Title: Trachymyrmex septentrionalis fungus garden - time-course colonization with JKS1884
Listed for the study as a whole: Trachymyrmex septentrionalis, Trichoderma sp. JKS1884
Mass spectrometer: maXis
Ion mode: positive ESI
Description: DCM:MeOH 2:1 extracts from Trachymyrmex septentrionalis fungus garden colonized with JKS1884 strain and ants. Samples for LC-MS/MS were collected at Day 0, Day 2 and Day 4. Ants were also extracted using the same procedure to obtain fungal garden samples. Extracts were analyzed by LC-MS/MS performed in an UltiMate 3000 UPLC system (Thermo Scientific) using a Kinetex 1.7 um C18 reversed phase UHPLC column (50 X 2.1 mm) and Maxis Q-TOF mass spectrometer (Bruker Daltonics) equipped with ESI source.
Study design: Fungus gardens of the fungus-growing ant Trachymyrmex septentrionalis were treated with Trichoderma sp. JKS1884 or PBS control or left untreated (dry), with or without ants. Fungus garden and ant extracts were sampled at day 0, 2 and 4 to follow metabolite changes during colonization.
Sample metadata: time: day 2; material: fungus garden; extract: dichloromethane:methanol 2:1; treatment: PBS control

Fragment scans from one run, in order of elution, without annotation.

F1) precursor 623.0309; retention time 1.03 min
mz 289.9424 intens 5
mz 331.9536 intens 12
mz 351.9609 intens 11
mz 393.9701 intens 25
mz 413.9757 intens 15
mz 415.9725 intens 13
mz 455.9851 intens 22
mz 457.9828 intens 7
mz 475.9922 intens 21
mz 477.9880 intens 36
mz 540.0051 intens 100
mz 541.0084 intens 13
mz 558.0153 intens 34
mz 623.0315 intens 90

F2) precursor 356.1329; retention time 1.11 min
mz 98.0675 intens 14
mz 116.0738 intens 13
mz 120.0834 intens 12
mz 132.0843 intens 100
mz 133.0554 intens 13
mz 133.0861 intens 8
mz 178.0920 intens 14
mz 185.0577 intens 6
mz 193.0947 intens 6
mz 196.0869 intens 7
mz 196.1401 intens 8
mz 197.1309 intens 10
mz 215.1403 intens 10
mz 310.1264 intens 10

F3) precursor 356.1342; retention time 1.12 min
mz 105.0722 intens 11
mz 115.0409 intens 11
mz 116.0757 intens 34
mz 130.0716 intens 8
mz 132.0844 intens 100
mz 133.0529 intens 20
mz 133.0884 intens 14
mz 178.0891 intens 32
mz 179.0969 intens 7
mz 197.1325 intens 10
mz 213.1028 intens 12
mz 229.1541 intens 10
mz 292.1251 intens 14
mz 310.1286 intens 13

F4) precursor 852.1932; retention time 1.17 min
mz 116.0740 intens 23
mz 186.1668 intens 5
mz 229.1565 intens 69
mz 230.1599 intens 10
mz 231.1716 intens 100
mz 232.1778 intens 8
mz 540.0173 intens 4
mz 622.0303 intens 69
mz 623.0363 intens 11

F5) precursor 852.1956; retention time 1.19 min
mz 116.0745 intens 28
mz 185.1694 intens 5
mz 229.1554 intens 51
mz 230.1596 intens 12
mz 231.1704 intens 100
mz 232.1731 intens 12
mz 622.0263 intens 69
mz 623.0246 intens 8
mz 624.0481 intens 4

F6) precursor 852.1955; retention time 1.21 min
mz 116.0747 intens 13
mz 132.1060 intens 6
mz 185.1644 intens 9
mz 229.1570 intens 41
mz 231.1721 intens 100
mz 232.1745 intens 9
mz 622.0299 intens 64
mz 623.0332 intens 8

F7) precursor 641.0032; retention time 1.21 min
mz 186.9599 intens 7
mz 213.1282 intens 7
mz 225.1098 intens 6
mz 270.1107 intens 7
mz 283.1279 intens 6
mz 377.1614 intens 6
mz 392.1395 intens 10
mz 476.9823 intens 7
mz 581.2038 intens 6
mz 582.0202 intens 12
mz 594.2845 intens 8
mz 602.0224 intens 100
mz 603.0333 intens 12
mz 641.0057 intens 25

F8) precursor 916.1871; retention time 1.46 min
mz 136.0789 intens 100
mz 137.0822 intens 15
mz 249.1578 intens 6
mz 278.1380 intens 4
mz 293.1682 intens 27
mz 295.0859 intens 6
mz 295.1146 intens 6
mz 295.1625 intens 81
mz 296.1678 intens 14
mz 297.1731 intens 5
mz 622.0336 intens 18
mz 644.0160 intens 8

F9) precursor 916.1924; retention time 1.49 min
mz 136.0804 intens 88
mz 137.0818 intens 13
mz 278.1397 intens 10
mz 279.1445 intens 4
mz 293.1714 intens 22
mz 294.1730 intens 5
mz 295.1653 intens 100
mz 296.1682 intens 26
mz 622.0287 intens 18
mz 644.0106 intens 8

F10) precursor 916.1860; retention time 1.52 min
mz 121.0658 intens 10
mz 132.1067 intens 10
mz 136.0793 intens 87
mz 137.0815 intens 16
mz 249.1678 intens 7
mz 278.1347 intens 16
mz 293.0945 intens 7
mz 293.1713 intens 36
mz 295.1659 intens 100
mz 296.1656 intens 21
mz 297.1514 intens 10
mz 622.0233 intens 33
mz 644.0030 intens 11
mz 677.7552 intens 6

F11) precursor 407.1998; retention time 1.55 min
mz 98.1045 intens 8
mz 120.0818 intens 9
mz 128.0746 intens 23
mz 133.0539 intens 17
mz 136.0789 intens 19
mz 144.1058 intens 41
mz 166.0930 intens 12
mz 182.0858 intens 8
mz 184.0945 intens 7
mz 226.1019 intens 8
mz 244.1174 intens 15
mz 246.0971 intens 33
mz 247.1055 intens 9
mz 262.1292 intens 100

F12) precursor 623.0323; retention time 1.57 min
mz 289.9439 intens 7
mz 331.9528 intens 13
mz 351.9585 intens 9
mz 393.9697 intens 21
mz 413.9765 intens 15
mz 415.9722 intens 14
mz 455.9868 intens 20
mz 457.9833 intens 6
mz 475.9931 intens 21
mz 477.9887 intens 38
mz 540.0057 intens 100
mz 541.0082 intens 11
mz 558.0167 intens 35
mz 623.0328 intens 95

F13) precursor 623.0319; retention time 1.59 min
mz 289.9423 intens 6
mz 331.9537 intens 11
mz 351.9605 intens 8
mz 393.9706 intens 21
mz 413.9768 intens 13
mz 415.9727 intens 14
mz 455.9864 intens 20
mz 457.9841 intens 7
mz 475.9943 intens 24
mz 477.9892 intens 38
mz 540.0062 intens 100
mz 541.0079 intens 12
mz 558.0159 intens 33
mz 623.0320 intens 90

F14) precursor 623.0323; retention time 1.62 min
mz 289.9445 intens 6
mz 331.9533 intens 11
mz 351.9596 intens 9
mz 353.9548 intens 5
mz 393.9699 intens 20
mz 413.9769 intens 13
mz 415.9710 intens 14
mz 455.9859 intens 18
mz 475.9922 intens 21
mz 477.9886 intens 37
mz 540.0052 intens 100
mz 541.0071 intens 12
mz 558.0167 intens 34
mz 623.0322 intens 94

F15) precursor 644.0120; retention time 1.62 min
mz 134.1052 intens 6
mz 204.9698 intens 6
mz 263.1395 intens 6
mz 288.9279 intens 6
mz 337.1352 intens 6
mz 518.0020 intens 8
mz 522.0140 intens 6
mz 582.0272 intens 6
mz 602.0223 intens 42
mz 603.0291 intens 12
mz 617.9650 intens 7
mz 622.0352 intens 7
mz 639.9739 intens 9
mz 644.0092 intens 100

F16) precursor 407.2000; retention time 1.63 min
mz 128.0733 intens 23
mz 129.0696 intens 9
mz 130.0898 intens 17
mz 133.0529 intens 23
mz 144.1050 intens 49
mz 146.0846 intens 9
mz 192.0637 intens 9
mz 230.1063 intens 12
mz 241.1577 intens 9
mz 244.1186 intens 36
mz 246.0977 intens 28
mz 247.1029 intens 15
mz 248.1139 intens 34
mz 262.1296 intens 100

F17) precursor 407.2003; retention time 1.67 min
mz 128.0781 intens 21
mz 129.0674 intens 10
mz 131.0942 intens 9
mz 133.0542 intens 12
mz 144.1062 intens 33
mz 145.1056 intens 11
mz 161.0493 intens 8
mz 213.1305 intens 9
mz 244.1175 intens 25
mz 246.0959 intens 14
mz 247.1018 intens 7
mz 248.1242 intens 11
mz 262.1290 intens 100
mz 263.1330 intens 8

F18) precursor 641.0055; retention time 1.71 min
mz 120.0865 intens 10
mz 198.1033 intens 7
mz 219.1241 intens 8
mz 222.0694 intens 7
mz 347.2038 intens 7
mz 518.0033 intens 10
mz 542.0101 intens 7
mz 562.0109 intens 7
mz 581.9841 intens 11
mz 583.0222 intens 9
mz 593.6708 intens 7
mz 602.0190 intens 100
mz 603.0294 intens 11
mz 640.9979 intens 25

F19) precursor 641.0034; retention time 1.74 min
mz 157.0020 intens 7
mz 259.1966 intens 7
mz 307.1467 intens 7
mz 342.1739 intens 7
mz 360.9295 intens 7
mz 393.9706 intens 7
mz 455.9919 intens 7
mz 519.0045 intens 8
mz 562.0084 intens 8
mz 582.0147 intens 9
mz 602.0201 intens 100
mz 603.0278 intens 31
mz 637.9817 intens 9
mz 640.9996 intens 24

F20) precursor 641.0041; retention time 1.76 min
mz 152.1086 intens 8
mz 276.0312 intens 7
mz 328.1560 intens 8
mz 351.1201 intens 11
mz 475.1209 intens 7
mz 478.1766 intens 9
mz 481.0778 intens 8
mz 526.1238 intens 7
mz 540.0008 intens 10
mz 542.0137 intens 7
mz 602.0191 intens 100
mz 603.0460 intens 10
mz 632.2241 intens 7
mz 641.0060 intens 29

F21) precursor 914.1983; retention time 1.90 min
mz 136.0798 intens 46
mz 137.0826 intens 6
mz 249.1679 intens 5
mz 291.1585 intens 9
mz 293.1369 intens 9
mz 293.1721 intens 100
mz 294.1768 intens 13
mz 295.1638 intens 28
mz 296.1658 intens 6
mz 329.1832 intens 5
mz 331.2093 intens 6
mz 524.5696 intens 5
mz 622.0228 intens 11
mz 644.0181 intens 25

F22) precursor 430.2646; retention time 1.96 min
mz 115.0557 intens 15
mz 116.0746 intens 20
mz 143.1239 intens 16
mz 147.0812 intens 38
mz 186.0945 intens 10
mz 187.1478 intens 9
mz 188.1268 intens 9
mz 199.1809 intens 100
mz 200.1915 intens 13
mz 202.0861 intens 17
mz 204.1001 intens 19
mz 227.1750 intens 13
mz 289.9318 intens 8
mz 331.2135 intens 8

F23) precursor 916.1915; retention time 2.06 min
mz 121.0680 intens 4
mz 136.0792 intens 100
mz 137.0839 intens 11
mz 278.1427 intens 10
mz 293.1714 intens 42
mz 294.1711 intens 5
mz 295.1637 intens 86
mz 296.1688 intens 9
mz 622.0253 intens 17
mz 644.0107 intens 15

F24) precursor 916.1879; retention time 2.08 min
mz 121.0682 intens 7
mz 136.0787 intens 100
mz 137.0828 intens 10
mz 249.1573 intens 7
mz 250.1461 intens 5
mz 278.1393 intens 7
mz 293.1726 intens 33
mz 294.1736 intens 9
mz 295.1643 intens 89
mz 296.1685 intens 14
mz 622.0291 intens 21
mz 644.0009 intens 5

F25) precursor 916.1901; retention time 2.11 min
mz 119.0583 intens 5
mz 132.1042 intens 4
mz 136.0795 intens 100
mz 137.0817 intens 9
mz 249.1569 intens 8
mz 250.1586 intens 5
mz 278.1436 intens 5
mz 279.1423 intens 5
mz 293.1755 intens 25
mz 295.1637 intens 68
mz 296.1670 intens 5
mz 622.0376 intens 20
mz 623.0345 intens 6
mz 644.0101 intens 9

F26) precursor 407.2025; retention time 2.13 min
mz 115.0452 intens 6
mz 130.0892 intens 26
mz 133.0531 intens 100
mz 136.0800 intens 7
mz 197.1386 intens 6
mz 200.1358 intens 5
mz 216.1174 intens 5
mz 229.1609 intens 7
mz 230.1027 intens 7
mz 244.1206 intens 18
mz 248.1136 intens 31
mz 250.1013 intens 6
mz 262.1281 intens 76
mz 263.1287 intens 11

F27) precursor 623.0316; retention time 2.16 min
mz 289.9424 intens 7
mz 331.9527 intens 13
mz 351.9603 intens 9
mz 393.9694 intens 25
mz 413.9758 intens 14
mz 415.9714 intens 15
mz 455.9876 intens 21
mz 457.9841 intens 7
mz 475.9923 intens 23
mz 477.9889 intens 38
mz 540.0056 intens 100
mz 541.0073 intens 11
mz 558.0164 intens 31
mz 623.0328 intens 95

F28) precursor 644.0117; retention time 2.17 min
mz 226.9773 intens 8
mz 295.0128 intens 8
mz 361.1576 intens 8
mz 422.1834 intens 8
mz 433.9843 intens 8
mz 435.0595 intens 12
mz 455.9823 intens 9
mz 540.0270 intens 10
mz 582.0358 intens 9
mz 602.0222 intens 39
mz 603.0267 intens 14
mz 617.9626 intens 8
mz 637.9787 intens 11
mz 644.0082 intens 100

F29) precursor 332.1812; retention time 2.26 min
mz 96.0478 intens 17
mz 98.0641 intens 14
mz 98.1042 intens 16
mz 101.0763 intens 14
mz 120.0876 intens 29
mz 128.0740 intens 55
mz 144.1055 intens 60
mz 155.0817 intens 29
mz 156.0691 intens 100
mz 173.1322 intens 25
mz 181.1372 intens 18
mz 209.1311 intens 89
mz 255.1374 intens 22
mz 314.1694 intens 29

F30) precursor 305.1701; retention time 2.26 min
mz 98.0984 intens 11
mz 110.0769 intens 9
mz 128.0761 intens 10
mz 130.0697 intens 18
mz 132.0805 intens 16
mz 144.0859 intens 21
mz 144.1039 intens 43
mz 146.0620 intens 23
mz 146.0836 intens 43
mz 159.0956 intens 39
mz 170.0607 intens 14
mz 188.0730 intens 100
mz 189.0777 intens 17
mz 205.0978 intens 17

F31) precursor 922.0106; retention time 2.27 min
mz 159.0987 intens 4
mz 217.0739 intens 4
mz 287.1440 intens 4
mz 301.0723 intens 24
mz 302.0706 intens 7
mz 303.1184 intens 4
mz 401.1063 intens 3
mz 417.0902 intens 3
mz 500.1255 intens 3
mz 575.1795 intens 4
mz 610.1045 intens 3
mz 654.6184 intens 4
mz 710.6755 intens 4
mz 922.0104 intens 100

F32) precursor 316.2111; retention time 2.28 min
mz 102.0970 intens 100
mz 103.0961 intens 6
mz 114.0934 intens 5
mz 115.0448 intens 10
mz 123.1204 intens 32
mz 141.1040 intens 5
mz 159.0758 intens 5
mz 159.1117 intens 8
mz 184.1684 intens 7
mz 185.1287 intens 10
mz 199.1098 intens 6
mz 213.1240 intens 14
mz 259.1316 intens 8
mz 316.2148 intens 29

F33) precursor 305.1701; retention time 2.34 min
mz 130.0713 intens 13
mz 132.0852 intens 46
mz 136.0807 intens 12
mz 144.1059 intens 89
mz 145.0880 intens 12
mz 145.1065 intens 22
mz 146.0649 intens 36
mz 146.0843 intens 80
mz 159.0942 intens 93
mz 160.0988 intens 12
mz 170.0589 intens 13
mz 188.0725 intens 100
mz 220.1132 intens 12
mz 227.1387 intens 15

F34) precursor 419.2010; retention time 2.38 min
mz 98.1039 intens 8
mz 110.0766 intens 15
mz 128.0727 intens 11
mz 133.0530 intens 79
mz 134.0580 intens 8
mz 144.1067 intens 28
mz 162.0776 intens 7
mz 216.1237 intens 7
mz 220.0999 intens 7
mz 240.1250 intens 7
mz 258.0894 intens 11
mz 258.1353 intens 44
mz 276.1434 intens 100
mz 277.1482 intens 12

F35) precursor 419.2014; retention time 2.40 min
mz 115.0425 intens 5
mz 116.0754 intens 6
mz 128.0735 intens 9
mz 133.0530 intens 85
mz 144.1057 intens 11
mz 175.0958 intens 5
mz 190.0774 intens 5
mz 216.1230 intens 5
mz 230.1355 intens 8
mz 240.1280 intens 5
mz 258.0902 intens 6
mz 258.1365 intens 23
mz 276.1438 intens 100
mz 277.1477 intens 11

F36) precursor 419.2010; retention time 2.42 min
mz 116.0730 intens 9
mz 128.0726 intens 14
mz 130.0881 intens 7
mz 133.0536 intens 100
mz 134.0540 intens 12
mz 140.0718 intens 8
mz 144.1042 intens 24
mz 157.0976 intens 10
mz 159.0723 intens 8
mz 208.0592 intens 12
mz 258.1362 intens 40
mz 276.1444 intens 93
mz 277.1460 intens 20
mz 419.2023 intens 9

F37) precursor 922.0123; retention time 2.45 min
mz 159.0880 intens 6
mz 259.0985 intens 3
mz 287.1389 intens 6
mz 301.0745 intens 75
mz 302.0785 intens 10
mz 303.0748 intens 6
mz 304.1685 intens 6
mz 452.1386 intens 3
mz 603.2485 intens 3
mz 661.8334 intens 3
mz 772.2406 intens 3
mz 922.0149 intens 100

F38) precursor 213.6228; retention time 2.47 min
mz 105.0731 intens 9
mz 107.0895 intens 10
mz 110.0757 intens 100
mz 111.0821 intens 8
mz 124.0902 intens 7
mz 130.0928 intens 17
mz 138.0722 intens 8
mz 157.1056 intens 7
mz 178.1404 intens 16
mz 180.0305 intens 9
mz 183.1881 intens 7
mz 185.0704 intens 28
mz 195.0257 intens 7
mz 195.1249 intens 7

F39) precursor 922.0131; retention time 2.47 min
mz 146.0739 intens 3
mz 159.0899 intens 3
mz 168.0765 intens 4
mz 213.1219 intens 7
mz 287.1438 intens 7
mz 301.0739 intens 71
mz 302.0723 intens 9
mz 303.0712 intens 4
mz 304.1635 intens 4
mz 319.0856 intens 4
mz 586.9235 intens 4
mz 689.5312 intens 4
mz 789.9978 intens 4
mz 922.0162 intens 100

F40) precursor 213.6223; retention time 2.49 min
mz 98.0653 intens 6
mz 110.0762 intens 100
mz 111.0770 intens 7
mz 122.0773 intens 16
mz 130.0909 intens 41
mz 141.0613 intens 6
mz 166.0608 intens 9
mz 167.0671 intens 11
mz 176.1144 intens 13
mz 178.1377 intens 20
mz 185.0722 intens 34
mz 186.0735 intens 8
mz 187.0263 intens 6
mz 192.1140 intens 7

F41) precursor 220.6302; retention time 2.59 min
mz 110.0752 intens 100
mz 111.0738 intens 10
mz 120.0851 intens 9
mz 122.0738 intens 12
mz 144.1047 intens 63
mz 145.1100 intens 7
mz 150.0659 intens 13
mz 160.0784 intens 8
mz 163.0791 intens 7
mz 184.9953 intens 10
mz 201.1669 intens 23
mz 205.0402 intens 7
mz 216.0174 intens 7
mz 219.1052 intens 7

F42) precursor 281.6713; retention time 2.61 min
mz 107.0920 intens 7
mz 110.0764 intens 22
mz 116.0747 intens 11
mz 120.0846 intens 100
mz 121.0883 intens 28
mz 124.0916 intens 10
mz 156.0153 intens 10
mz 166.0626 intens 25
mz 204.0448 intens 22
mz 209.1396 intens 14
mz 220.1093 intens 23
mz 237.1347 intens 58
mz 238.1345 intens 10
mz 261.1317 intens 11

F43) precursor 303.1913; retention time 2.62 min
mz 96.0507 intens 5
mz 98.1013 intens 22
mz 102.0588 intens 5
mz 107.0941 intens 5
mz 116.0739 intens 6
mz 132.0834 intens 14
mz 144.1042 intens 38
mz 158.1205 intens 100
mz 159.0941 intens 46
mz 159.1240 intens 13
mz 170.0611 intens 12
mz 186.1152 intens 10
mz 188.0739 intens 5
mz 209.1291 intens 9

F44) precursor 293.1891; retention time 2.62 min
mz 102.0963 intens 38
mz 110.0776 intens 7
mz 123.1200 intens 18
mz 129.1111 intens 5
mz 136.0816 intens 9
mz 145.0520 intens 28
mz 193.1396 intens 6
mz 202.1089 intens 100
mz 203.1120 intens 22

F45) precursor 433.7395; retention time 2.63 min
mz 116.0753 intens 16
mz 155.0937 intens 13
mz 157.1359 intens 100
mz 158.1202 intens 20
mz 173.1299 intens 18
mz 185.0950 intens 43
mz 185.1321 intens 28
mz 186.1316 intens 14
mz 201.1242 intens 17
mz 256.0699 intens 49
mz 272.1759 intens 16
mz 300.1494 intens 13
mz 338.1886 intens 34
mz 373.2221 intens 13

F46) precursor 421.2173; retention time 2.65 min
mz 98.1021 intens 13
mz 133.0531 intens 100
mz 134.0566 intens 8
mz 144.1053 intens 24
mz 187.1101 intens 5
mz 209.1293 intens 6
mz 220.0999 intens 7
mz 240.1238 intens 5
mz 243.1662 intens 5
mz 258.1328 intens 22
mz 259.1358 intens 5
mz 262.1297 intens 25
mz 276.1432 intens 84
mz 277.1476 intens 10

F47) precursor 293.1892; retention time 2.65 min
mz 102.0968 intens 29
mz 103.1018 intens 5
mz 110.0733 intens 7
mz 123.1216 intens 20
mz 136.0782 intens 8
mz 145.0518 intens 17
mz 146.0616 intens 4
mz 193.1341 intens 4
mz 195.0803 intens 5
mz 202.1085 intens 100
mz 203.1117 intens 12
mz 228.1227 intens 11

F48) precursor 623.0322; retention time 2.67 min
mz 289.9418 intens 6
mz 331.9531 intens 10
mz 351.9595 intens 9
mz 393.9698 intens 23
mz 413.9762 intens 15
mz 415.9710 intens 14
mz 455.9866 intens 17
mz 457.9812 intens 6
mz 475.9918 intens 23
mz 477.9886 intens 39
mz 540.0052 intens 100
mz 541.0091 intens 10
mz 558.0151 intens 33
mz 623.0317 intens 85

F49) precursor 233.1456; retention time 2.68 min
mz 110.0765 intens 100
mz 111.0764 intens 17
mz 116.0746 intens 12
mz 120.0839 intens 8
mz 138.0698 intens 7
mz 164.1219 intens 19
mz 166.0629 intens 53
mz 176.1190 intens 12
mz 178.1356 intens 35
mz 179.1381 intens 8
mz 191.1429 intens 13
mz 209.1393 intens 28
mz 220.1099 intens 43
mz 223.1567 intens 54

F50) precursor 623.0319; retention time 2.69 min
mz 289.9444 intens 7
mz 331.9539 intens 12
mz 351.9590 intens 8
mz 393.9707 intens 23
mz 413.9762 intens 15
mz 415.9730 intens 14
mz 455.9869 intens 23
mz 457.9834 intens 6
mz 475.9932 intens 23
mz 477.9888 intens 37
mz 540.0059 intens 100
mz 541.0101 intens 12
mz 558.0161 intens 33
mz 623.0321 intens 92

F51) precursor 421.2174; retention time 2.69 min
mz 98.1025 intens 12
mz 115.0445 intens 5
mz 133.0531 intens 100
mz 134.0577 intens 4
mz 144.1050 intens 31
mz 243.1714 intens 4
mz 244.1206 intens 6
mz 258.1354 intens 20
mz 262.1302 intens 49
mz 263.1296 intens 5
mz 276.1432 intens 81
mz 277.1456 intens 10

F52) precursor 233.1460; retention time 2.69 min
mz 95.0659 intens 8
mz 110.0764 intens 100
mz 116.0752 intens 21
mz 133.0688 intens 6
mz 164.1208 intens 21
mz 166.0632 intens 50
mz 176.1213 intens 16
mz 178.1361 intens 43
mz 191.1470 intens 10
mz 209.1407 intens 29
mz 210.1432 intens 9
mz 220.1089 intens 30
mz 221.1179 intens 8
mz 223.1564 intens 40

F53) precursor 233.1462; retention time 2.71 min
mz 105.0747 intens 7
mz 110.0756 intens 100
mz 111.0778 intens 9
mz 116.0737 intens 12
mz 131.0922 intens 8
mz 142.0777 intens 8
mz 164.1202 intens 24
mz 166.0630 intens 52
mz 176.1210 intens 9
mz 178.1344 intens 43
mz 205.1430 intens 7
mz 209.1434 intens 28
mz 220.1101 intens 36
mz 223.1554 intens 47

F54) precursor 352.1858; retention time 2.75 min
mz 119.0518 intens 6
mz 120.0840 intens 5
mz 129.1054 intens 5
mz 136.0787 intens 17
mz 159.1162 intens 6
mz 166.0647 intens 7
mz 174.0575 intens 5
mz 178.0512 intens 7
mz 190.0490 intens 12
mz 191.0563 intens 5
mz 208.0616 intens 100
mz 209.0634 intens 14
mz 218.0459 intens 8
mz 350.1594 intens 4

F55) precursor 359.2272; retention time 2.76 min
mz 98.0318 intens 14
mz 110.0765 intens 36
mz 116.0737 intens 14
mz 132.1033 intens 20
mz 141.1054 intens 42
mz 144.1067 intens 17
mz 155.1218 intens 80
mz 156.1236 intens 13
mz 166.0633 intens 16
mz 166.0938 intens 16
mz 183.1120 intens 32
mz 189.1258 intens 14
mz 200.1401 intens 100
mz 213.1231 intens 23

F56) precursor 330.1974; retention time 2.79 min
mz 110.0763 intens 34
mz 116.0755 intens 21
mz 116.1123 intens 55
mz 136.0783 intens 18
mz 166.0602 intens 22
mz 171.1522 intens 30
mz 173.1320 intens 100
mz 185.1678 intens 39
mz 215.1058 intens 42
mz 231.1685 intens 17
mz 233.1384 intens 15
mz 237.1354 intens 49
mz 238.1377 intens 13
mz 261.1330 intens 13

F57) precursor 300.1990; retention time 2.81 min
mz 123.1204 intens 5
mz 143.1191 intens 5
mz 144.1050 intens 100
mz 145.0520 intens 4
mz 159.0675 intens 6
mz 159.0955 intens 4
mz 189.1228 intens 4
mz 202.1086 intens 21
mz 216.1238 intens 20
mz 245.1549 intens 5

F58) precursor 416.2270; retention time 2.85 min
mz 99.0494 intens 6
mz 115.0422 intens 7
mz 123.1204 intens 18
mz 145.0536 intens 16
mz 159.0685 intens 23
mz 159.1154 intens 7
mz 173.1298 intens 14
mz 187.1092 intens 5
mz 202.1089 intens 77
mz 203.1129 intens 7
mz 213.1250 intens 5
mz 216.1242 intens 100
mz 217.1267 intens 17
mz 416.2249 intens 10

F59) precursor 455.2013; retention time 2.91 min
mz 130.0882 intens 11
mz 132.0839 intens 5
mz 133.0529 intens 70
mz 144.1053 intens 27
mz 145.0612 intens 5
mz 178.0878 intens 18
mz 183.1141 intens 5
mz 215.1396 intens 16
mz 226.1095 intens 7
mz 228.1342 intens 13
mz 239.0901 intens 8
mz 244.1169 intens 28
mz 262.1290 intens 100
mz 263.1305 intens 17

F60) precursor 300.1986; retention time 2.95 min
mz 102.0963 intens 41
mz 103.1032 intens 8
mz 115.0459 intens 13
mz 123.1198 intens 39
mz 143.1220 intens 36
mz 145.0529 intens 17
mz 159.0690 intens 16
mz 189.1251 intens 7
mz 193.1429 intens 7
mz 202.1089 intens 100
mz 203.1125 intens 24
mz 216.1230 intens 69
mz 239.0913 intens 9
mz 245.1516 intens 7
